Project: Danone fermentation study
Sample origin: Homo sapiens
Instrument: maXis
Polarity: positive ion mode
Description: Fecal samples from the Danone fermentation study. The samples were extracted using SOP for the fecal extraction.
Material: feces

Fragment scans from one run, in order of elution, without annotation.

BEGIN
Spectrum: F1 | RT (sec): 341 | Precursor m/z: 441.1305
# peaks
97.098[5%]  105.034[7%]  109.108[5%]  125.059[5%]  130.080[4%]  133.100[6%]
143.107[4%]  151.063[4%]  158.087[6%]  165.091[4%]  175.116[5%]  175.146[3%]
185.131[3%]  186.141[4%]  189.164[5%]  233.060[3%]  241.146[4%]  243.214[3%]
249.052[4%]  263.147[3%]  283.168[4%]  291.198[3%]  291.751[5%]  331.183[5%]
347.195[4%]  357.011[5%]  380.989[3%]  420.246[4%]  421.341[5%]  423.351[6%]
428.030[4%]  433.242[5%]  438.366[4%]  439.237[3%]  439.282[4%]  441.128[100%]
END

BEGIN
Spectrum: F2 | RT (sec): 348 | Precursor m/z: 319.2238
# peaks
97.993[11%]  136.119[12%]  149.060[6%]  151.065[22%]  163.076[7%]  179.001[6%]
195.142[8%]  198.972[8%]  215.024[9%]  225.169[14%]  234.139[7%]  271.213[7%]
274.166[7%]  281.170[7%]  299.148[8%]  299.255[9%]  303.228[5%]  305.167[6%]
317.185[6%]  319.220[100%]
END

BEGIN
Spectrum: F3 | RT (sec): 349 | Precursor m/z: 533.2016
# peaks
105.032[13%]  106.037[2%]  163.075[13%]  164.077[1%]  179.002[4%]  197.012[3%]
215.022[2%]  359.080[1%]  362.128[100%]  363.132[10%]  364.126[3%]  399.108[2%]
503.137[22%]  504.140[7%]  505.136[1%]  507.128[1%]  521.146[3%]  531.363[1%]
END

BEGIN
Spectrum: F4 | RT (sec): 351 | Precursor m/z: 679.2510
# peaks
337.105[100%]  338.106[17%]  339.110[2%]  365.057[1%]  365.093[3%]  365.136[62%]
366.139[13%]  367.145[2%]  676.423[1%]  676.898[1%]
END

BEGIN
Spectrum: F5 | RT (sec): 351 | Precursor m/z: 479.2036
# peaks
83.051[4%]  99.077[4%]  129.087[4%]  135.113[7%]  149.061[16%]  155.086[4%]
157.098[5%]  161.134[4%]  165.089[5%]  175.136[4%]  179.156[4%]  183.119[4%]
198.053[4%]  209.058[4%]  211.102[4%]  215.021[4%]  234.050[4%]  234.120[5%]
271.892[4%]  276.976[4%]  308.289[7%]  324.196[5%]  336.203[4%]  339.286[13%]
349.854[5%]  357.155[5%]  365.146[4%]  389.882[4%]  392.230[4%]  444.124[4%]
449.301[6%]  450.394[4%]  451.188[4%]  476.833[4%]  477.269[6%]  479.204[100%]
END

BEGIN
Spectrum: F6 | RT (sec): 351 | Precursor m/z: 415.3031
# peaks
97.061[6%]  105.036[7%]  107.084[7%]  120.033[7%]  121.100[6%]  133.057[6%]
133.099[8%]  135.107[7%]  145.107[9%]  149.060[33%]  151.101[8%]  158.965[7%]
163.054[6%]  176.116[6%]  191.180[10%]  209.058[20%]  235.096[9%]  241.185[8%]
245.155[7%]  247.132[7%]  253.089[22%]  282.107[10%]  291.226[7%]  299.233[7%]
311.188[9%]  321.109[10%]  327.272[7%]  342.048[9%]  373.228[7%]  373.271[26%]
386.203[8%]  391.314[9%]  397.318[6%]  399.324[7%]  413.297[15%]  415.301[100%]
END

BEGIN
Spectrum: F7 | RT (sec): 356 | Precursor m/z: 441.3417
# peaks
105.033[14%]  119.085[5%]  145.092[6%]  149.058[8%]  163.073[100%]  164.074[6%]
165.087[9%]  167.109[5%]  169.123[5%]  172.177[4%]  200.165[5%]  213.137[7%]
221.162[6%]  253.016[6%]  260.150[5%]  271.043[6%]  275.234[6%]  290.930[5%]
295.078[6%]  305.205[6%]  311.167[5%]  324.112[5%]  327.175[5%]  328.223[4%]
357.177[4%]  359.200[6%]  365.132[8%]  375.335[5%]  399.118[5%]  409.172[5%]
411.194[5%]  417.321[5%]  421.220[4%]  422.284[6%]  439.359[4%]  441.346[80%]
END

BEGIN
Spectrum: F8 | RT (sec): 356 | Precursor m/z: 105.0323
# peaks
77.038[11%]  78.042[1%]  95.048[10%]  105.033[100%]
END

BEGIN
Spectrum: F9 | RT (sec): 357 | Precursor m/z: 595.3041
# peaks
131.050[14%]  133.066[9%]  145.065[11%]  157.062[10%]  163.074[11%]  181.062[15%]
197.094[10%]  211.073[15%]  221.097[10%]  223.077[39%]  227.067[16%]  228.074[10%]
237.084[14%]  239.066[12%]  247.111[11%]  251.140[10%]  263.106[13%]  263.141[18%]
277.112[11%]  279.136[76%]  295.134[48%]  296.144[15%]  311.134[9%]  362.128[12%]
363.128[11%]  383.164[11%]  385.183[18%]  559.286[65%]  560.285[44%]  561.289[18%]
575.266[10%]  576.284[14%]  577.294[100%]  578.303[49%]  592.411[18%]  593.295[15%]
END

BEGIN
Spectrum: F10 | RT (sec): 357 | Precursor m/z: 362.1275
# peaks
105.032[21%]  106.036[2%]  163.075[100%]  164.078[13%]  165.081[1%]  197.011[2%]
215.021[2%]  301.108[2%]  362.126[13%]
END

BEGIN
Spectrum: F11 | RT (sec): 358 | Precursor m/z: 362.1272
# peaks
105.032[21%]  106.036[2%]  163.075[100%]  164.078[15%]  179.001[1%]  197.012[2%]
215.022[2%]  301.110[3%]  362.128[12%]
END

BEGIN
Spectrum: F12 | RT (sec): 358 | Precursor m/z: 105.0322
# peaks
77.037[10%]  78.040[1%]  95.048[12%]  105.033[100%]
END

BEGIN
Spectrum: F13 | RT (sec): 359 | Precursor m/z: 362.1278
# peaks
105.032[25%]  106.036[2%]  163.075[100%]  164.078[14%]  179.000[1%]  197.011[2%]
215.022[2%]  301.110[3%]  362.127[10%]
END

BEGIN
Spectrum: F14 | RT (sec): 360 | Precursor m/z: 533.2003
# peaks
105.032[11%]  149.059[4%]  160.990[2%]  163.075[20%]  164.079[2%]  179.002[3%]
197.012[3%]  215.021[3%]  301.110[4%]  319.050[1%]  351.142[2%]  362.128[100%]
363.131[11%]  364.123[2%]  381.102[3%]  399.112[7%]  400.115[2%]  503.136[13%]
504.143[4%]  521.147[3%]  522.152[1%]
END

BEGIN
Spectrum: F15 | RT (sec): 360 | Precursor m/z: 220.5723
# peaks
77.037[15%]  105.032[100%]  106.035[4%]  119.083[4%]  123.110[4%]  144.994[4%]
145.095[3%]  149.129[3%]  150.956[4%]  150.983[18%]  160.995[21%]  161.121[4%]
161.996[4%]  163.072[22%]  164.082[6%]  164.964[6%]  165.020[8%]  168.994[9%]
178.996[14%]  180.002[5%]  191.061[4%]  194.976[4%]  197.012[59%]  198.013[7%]
199.067[6%]  209.066[37%]  212.978[3%]  215.023[64%]  216.020[4%]  217.021[5%]
218.066[14%]
END

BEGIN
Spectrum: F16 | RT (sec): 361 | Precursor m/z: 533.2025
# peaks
105.032[12%]  149.059[1%]  160.990[1%]  163.075[18%]  164.076[2%]  179.001[3%]
197.012[4%]  215.022[4%]  261.077[1%]  301.107[4%]  319.047[1%]  362.128[100%]
363.130[10%]  364.130[1%]  381.099[2%]  399.112[8%]  400.114[2%]  503.137[15%]
504.141[5%]  521.148[4%]  522.149[1%]  530.383[1%]
END

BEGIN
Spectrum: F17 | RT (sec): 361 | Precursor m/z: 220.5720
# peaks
99.074[6%]  105.032[100%]  107.038[3%]  117.005[3%]  134.990[2%]  145.102[4%]
146.972[3%]  150.984[6%]  153.999[4%]  160.989[5%]  163.075[48%]  163.105[5%]
164.081[3%]  168.997[7%]  170.000[3%]  178.999[14%]  194.082[4%]  196.969[4%]
197.016[19%]  198.019[3%]  203.145[3%]  209.026[3%]  209.065[36%]  215.020[29%]
216.026[9%]  217.022[3%]  218.069[14%]
END

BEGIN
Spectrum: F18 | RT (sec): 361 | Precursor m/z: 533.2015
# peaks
105.032[7%]  160.990[1%]  163.075[11%]  164.077[1%]  179.001[1%]  197.011[2%]
215.021[2%]  301.108[4%]  362.128[100%]  363.130[11%]  364.124[2%]  381.106[1%]
399.111[6%]  503.137[10%]  504.138[2%]  521.148[3%]  522.151[2%]
END

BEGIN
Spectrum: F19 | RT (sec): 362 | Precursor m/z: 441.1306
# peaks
77.035[1%]  91.054[1%]  101.070[14%]  102.072[1%]  105.032[18%]  134.072[1%]
142.999[1%]  161.132[1%]  163.074[100%]  164.077[6%]  164.161[1%]  165.084[1%]
165.129[1%]  176.967[1%]  179.006[3%]  183.083[1%]  193.045[1%]  234.145[2%]
253.014[2%]  255.203[1%]  275.170[1%]  343.149[10%]  345.292[1%]  385.300[1%]
395.326[1%]  420.288[1%]  422.292[1%]  439.231[2%]
END

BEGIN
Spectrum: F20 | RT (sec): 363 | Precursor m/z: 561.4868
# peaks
83.083[3%]  89.059[7%]  95.087[7%]  97.100[3%]  109.097[5%]  123.115[3%]
125.130[3%]  133.077[6%]  163.071[3%]  177.108[4%]  187.150[4%]  193.118[3%]
195.118[3%]  221.136[7%]  227.131[3%]  233.081[3%]  247.203[5%]  265.226[4%]
293.253[4%]  305.242[3%]  307.266[6%]  319.268[3%]  321.273[5%]  362.126[8%]
391.352[4%]  405.370[3%]  419.387[5%]  433.205[4%]  445.364[4%]  463.393[4%]
503.136[4%]  543.486[3%]  544.482[8%]  559.205[5%]  559.329[4%]  561.489[100%]
END

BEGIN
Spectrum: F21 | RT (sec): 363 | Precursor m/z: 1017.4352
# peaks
107.050[2%]  163.076[10%]  164.078[3%]  215.021[3%]  277.075[3%]  294.976[4%]
295.085[3%]  337.209[6%]  339.120[3%]  339.161[6%]  365.138[16%]  375.043[12%]
393.052[3%]  497.073[6%]  497.327[3%]  545.842[3%]  553.242[12%]  571.256[3%]
675.186[5%]  675.290[100%]  675.464[3%]  676.237[4%]  676.295[35%]  677.291[13%]
679.282[4%]  679.345[5%]  680.361[6%]  693.293[7%]  694.328[4%]  859.519[4%]
1013.609[10%]  1014.106[18%]  1014.557[3%]  1014.618[7%]  1015.105[4%]  1017.440[12%]
END

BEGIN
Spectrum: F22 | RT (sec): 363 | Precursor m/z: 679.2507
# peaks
89.058[3%]  121.065[1%]  133.085[3%]  146.095[2%]  177.112[3%]  221.139[1%]
291.237[1%]  319.191[1%]  337.104[35%]  337.203[5%]  338.108[8%]  355.215[1%]
365.136[100%]  366.139[28%]  367.145[5%]
END

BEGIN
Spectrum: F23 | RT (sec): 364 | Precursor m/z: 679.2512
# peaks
89.057[2%]  133.084[2%]  163.075[1%]  221.133[1%]  291.237[1%]  337.105[29%]
337.206[3%]  338.106[6%]  365.135[100%]  366.139[20%]  367.137[3%]
END

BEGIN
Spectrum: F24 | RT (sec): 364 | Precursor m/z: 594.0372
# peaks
85.100[22%]  87.042[10%]  89.058[82%]  102.067[12%]  117.089[16%]  127.146[15%]
133.085[100%]  144.075[13%]  147.077[19%]  165.092[14%]  166.089[20%]  175.094[14%]
177.111[37%]  199.122[11%]  221.142[19%]  232.132[30%]  243.154[15%]  247.205[12%]
254.142[19%]  265.162[16%]  289.192[12%]  289.688[10%]  301.158[35%]  311.201[15%]
311.704[14%]  451.228[11%]  495.257[19%]  586.372[12%]  586.696[14%]  587.056[12%]
588.021[15%]  588.357[15%]  591.404[14%]  592.031[11%]  592.401[14%]  594.032[53%]
END

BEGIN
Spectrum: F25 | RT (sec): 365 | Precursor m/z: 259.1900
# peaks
83.047[16%]  101.057[25%]  102.063[5%]  105.032[8%]  111.042[37%]  111.079[7%]
111.994[6%]  115.944[6%]  121.106[6%]  129.053[62%]  130.054[14%]  136.923[6%]
147.065[18%]  157.124[6%]  161.142[8%]  182.113[8%]  185.116[100%]  186.119[11%]
203.127[24%]  205.117[5%]  211.141[6%]  213.976[5%]  240.267[6%]  241.176[6%]
257.035[5%]
END

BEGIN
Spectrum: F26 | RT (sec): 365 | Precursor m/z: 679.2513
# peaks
89.057[2%]  133.086[3%]  177.115[1%]  221.140[2%]  243.099[2%]  247.206[1%]
337.105[30%]  337.205[2%]  338.108[5%]  365.135[100%]  366.139[17%]  367.140[3%]
578.675[2%]
END

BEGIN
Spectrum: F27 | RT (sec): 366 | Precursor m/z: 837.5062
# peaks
85.100[2%]  87.042[3%]  89.058[11%]  102.067[2%]  121.063[2%]  122.064[2%]
127.145[1%]  133.085[12%]  144.078[4%]  147.080[2%]  165.090[3%]  166.091[2%]
175.095[2%]  177.112[4%]  221.140[4%]  247.204[4%]  265.165[1%]  291.234[3%]
335.257[2%]  407.204[2%]  435.224[1%]  451.231[4%]  495.266[2%]  683.392[2%]
727.447[1%]  790.461[2%]  794.448[2%]  825.051[1%]  826.520[3%]  833.528[2%]
833.564[1%]  834.057[4%]  834.493[4%]  835.025[41%]  835.526[35%]  837.503[100%]
END

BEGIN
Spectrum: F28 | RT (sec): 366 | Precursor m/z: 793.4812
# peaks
85.098[1%]  87.042[2%]  89.058[10%]  102.066[1%]  121.061[2%]  131.071[2%]
133.086[9%]  144.076[2%]  166.092[3%]  177.112[8%]  221.137[4%]  243.146[2%]
247.205[5%]  248.208[2%]  265.167[3%]  273.225[1%]  289.250[1%]  291.232[6%]
292.238[2%]  309.188[1%]  331.170[2%]  335.257[1%]  407.204[2%]  419.226[2%]
451.233[4%]  492.275[1%]  750.413[2%]  782.482[2%]  782.992[3%]  789.510[2%]
790.021[2%]  790.467[4%]  790.997[40%]  791.347[2%]  791.502[40%]  793.474[100%]
END

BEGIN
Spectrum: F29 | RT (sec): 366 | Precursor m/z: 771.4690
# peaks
85.100[2%]  87.043[4%]  89.058[10%]  131.068[2%]  133.085[19%]  134.089[2%]
144.076[3%]  146.093[2%]  149.093[2%]  155.101[2%]  166.091[2%]  175.096[3%]
177.110[9%]  199.125[2%]  221.139[5%]  243.154[2%]  247.206[5%]  248.209[2%]
287.178[2%]  291.228[6%]  292.237[2%]  407.201[2%]  451.224[2%]  539.280[2%]
595.327[3%]  728.412[4%]  728.910[3%]  729.419[3%]  760.467[2%]  760.972[3%]
768.008[2%]  768.461[2%]  768.987[46%]  769.402[2%]  769.487[47%]  771.463[100%]
END

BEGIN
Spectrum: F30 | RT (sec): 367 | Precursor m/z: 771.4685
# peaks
85.100[2%]  87.042[2%]  89.058[8%]  102.068[1%]  117.089[1%]  121.064[2%]
124.080[2%]  127.147[2%]  131.069[2%]  133.085[14%]  147.080[2%]  149.097[2%]
155.099[1%]  165.091[2%]  175.094[2%]  177.112[9%]  221.138[6%]  243.151[3%]
247.203[6%]  265.164[4%]  287.176[2%]  291.230[6%]  335.250[1%]  407.201[2%]
451.230[2%]  471.144[1%]  728.404[2%]  760.468[4%]  760.973[2%]  767.511[2%]
768.007[2%]  768.456[4%]  768.984[54%]  769.351[1%]  769.487[44%]  771.461[100%]
END

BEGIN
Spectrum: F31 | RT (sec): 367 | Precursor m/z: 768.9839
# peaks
85.100[12%]  87.043[11%]  89.058[40%]  121.063[8%]  124.079[5%]  131.068[4%]
133.086[38%]  134.089[4%]  144.076[8%]  147.079[6%]  165.090[4%]  166.093[4%]
175.095[4%]  177.113[21%]  199.127[5%]  221.138[11%]  247.205[18%]  248.207[5%]
255.160[4%]  265.162[5%]  271.150[5%]  291.232[15%]  331.173[4%]  407.204[9%]
451.230[10%]  463.256[4%]  495.258[5%]  728.397[4%]  728.910[5%]  757.989[6%]
758.499[5%]  760.475[6%]  760.975[8%]  766.506[34%]  767.004[25%]  768.986[100%]
END

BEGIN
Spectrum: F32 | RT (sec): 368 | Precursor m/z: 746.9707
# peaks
85.100[4%]  87.042[7%]  89.058[33%]  102.068[3%]  121.064[8%]  124.080[4%]
133.085[39%]  144.077[7%]  147.080[5%]  165.088[5%]  166.089[6%]  175.096[4%]
177.111[19%]  199.094[4%]  221.140[10%]  243.149[4%]  247.206[19%]  248.210[6%]
265.167[4%]  273.224[4%]  287.146[4%]  291.230[13%]  335.259[5%]  407.205[9%]
451.230[7%]  617.370[3%]  735.975[7%]  736.488[5%]  738.462[9%]  738.960[10%]
744.492[26%]  744.997[25%]  745.416[3%]  746.972[100%]
END

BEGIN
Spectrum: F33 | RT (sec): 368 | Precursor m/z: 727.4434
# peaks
85.100[3%]  87.044[2%]  89.058[9%]  121.064[3%]  124.078[2%]  127.147[1%]
133.085[11%]  144.076[3%]  165.088[2%]  166.092[2%]  175.098[2%]  177.111[9%]
199.124[3%]  221.139[6%]  235.134[1%]  243.152[3%]  247.204[7%]  265.162[2%]
287.177[2%]  291.231[6%]  331.178[1%]  335.254[2%]  363.176[2%]  365.138[2%]
366.137[2%]  451.229[3%]  495.256[2%]  684.383[2%]  716.448[6%]  716.945[3%]
717.448[2%]  724.426[3%]  724.959[45%]  725.357[2%]  725.460[39%]  727.437[100%]
END

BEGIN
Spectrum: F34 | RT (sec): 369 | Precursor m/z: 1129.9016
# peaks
135.116[3%]  137.132[1%]  149.132[4%]  163.148[4%]  169.122[2%]  177.163[4%]
181.121[2%]  189.162[1%]  191.179[2%]  195.138[5%]  203.178[2%]  205.158[1%]
205.195[2%]  209.154[4%]  217.195[2%]  223.168[3%]  235.169[2%]  237.184[2%]
245.225[2%]  249.185[5%]  263.201[4%]  277.215[2%]  323.273[6%]  324.275[1%]
341.284[12%]  342.287[3%]  359.294[100%]  360.297[25%]  361.301[4%]  699.570[1%]
717.580[1%]  735.592[5%]  736.597[3%]  753.602[26%]  754.605[13%]  755.609[3%]
END

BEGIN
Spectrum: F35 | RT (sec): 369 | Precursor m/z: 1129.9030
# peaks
135.116[2%]  149.132[3%]  163.147[3%]  169.122[2%]  177.163[3%]  181.122[2%]
189.163[1%]  191.179[1%]  195.138[4%]  209.153[3%]  217.195[1%]  223.168[2%]
235.168[2%]  237.184[2%]  245.226[2%]  249.184[4%]  263.200[3%]  277.217[2%]
323.273[5%]  324.278[1%]  341.283[11%]  342.288[3%]  359.294[100%]  360.298[26%]
361.302[3%]  699.570[1%]  717.580[2%]  718.586[1%]  735.592[11%]  736.595[5%]
737.598[1%]  753.603[47%]  754.606[25%]  755.609[7%]  756.611[1%]  1129.903[1%]
END

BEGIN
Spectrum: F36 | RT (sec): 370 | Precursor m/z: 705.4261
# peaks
85.100[2%]  87.042[1%]  89.058[7%]  121.063[2%]  127.148[1%]  131.069[1%]
133.085[11%]  144.077[3%]  147.077[2%]  149.093[1%]  165.089[1%]  166.092[2%]
175.096[2%]  177.111[6%]  184.072[2%]  199.125[1%]  221.136[3%]  243.150[2%]
247.205[3%]  254.147[1%]  265.158[1%]  291.230[4%]  335.255[1%]  359.294[3%]
365.136[11%]  366.142[2%]  407.201[2%]  451.229[2%]  495.256[1%]  694.428[4%]
694.931[5%]  695.437[1%]  702.416[2%]  702.945[47%]  703.445[29%]  705.422[100%]
END

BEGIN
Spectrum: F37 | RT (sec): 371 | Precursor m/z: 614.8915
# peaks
85.099[6%]  87.042[5%]  89.059[29%]  121.063[8%]  133.085[34%]  144.078[4%]
147.079[6%]  165.092[8%]  166.090[5%]  177.111[19%]  188.104[4%]  199.124[6%]
209.117[5%]  210.116[6%]  221.137[9%]  232.129[5%]  243.146[4%]  247.205[13%]
254.144[5%]  276.157[5%]  291.232[8%]  311.202[4%]  311.702[4%]  335.254[4%]
337.104[9%]  363.174[4%]  543.306[6%]  543.810[4%]  603.904[6%]  604.404[7%]
606.384[22%]  606.885[12%]  607.382[9%]  612.414[13%]  612.915[7%]  614.892[100%]
END

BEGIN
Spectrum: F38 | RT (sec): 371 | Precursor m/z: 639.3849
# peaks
85.101[3%]  87.042[2%]  89.058[7%]  121.063[2%]  131.068[1%]  133.085[8%]
144.078[2%]  147.078[2%]  155.098[1%]  165.089[2%]  166.090[2%]  177.112[5%]
178.111[2%]  199.125[2%]  210.118[1%]  221.137[2%]  232.128[2%]  247.205[4%]
271.153[1%]  291.230[3%]  311.205[1%]  333.213[1%]  355.234[1%]  365.139[1%]
407.205[2%]  451.237[2%]  463.251[1%]  495.260[2%]  565.326[1%]  628.392[4%]
628.894[6%]  629.399[2%]  636.372[3%]  636.906[24%]  637.407[21%]  639.384[100%]
END

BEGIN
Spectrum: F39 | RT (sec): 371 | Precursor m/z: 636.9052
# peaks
87.042[7%]  89.058[21%]  102.065[4%]  121.064[7%]  124.079[5%]  133.085[35%]
144.077[7%]  155.096[6%]  165.091[5%]  175.097[5%]  177.112[16%]  188.101[3%]
199.093[4%]  199.127[4%]  209.119[4%]  221.140[5%]  232.133[3%]  243.153[4%]
247.205[10%]  254.144[4%]  265.167[4%]  276.153[5%]  291.229[12%]  298.167[4%]
337.104[6%]  407.203[6%]  451.231[4%]  565.321[5%]  625.916[8%]  626.415[4%]
628.395[18%]  628.896[8%]  629.398[7%]  634.430[19%]  634.930[8%]  636.906[100%]
END

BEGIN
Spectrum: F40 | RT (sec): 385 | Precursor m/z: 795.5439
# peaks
87.042[1%]  133.084[1%]  155.009[2%]  167.086[1%]  173.025[1%]  184.075[1%]
459.298[1%]  465.212[1%]  493.245[1%]  495.304[2%]  496.299[1%]  497.326[1%]
774.564[1%]  791.593[3%]  792.395[1%]  792.579[2%]  793.533[2%]  795.545[100%]
END
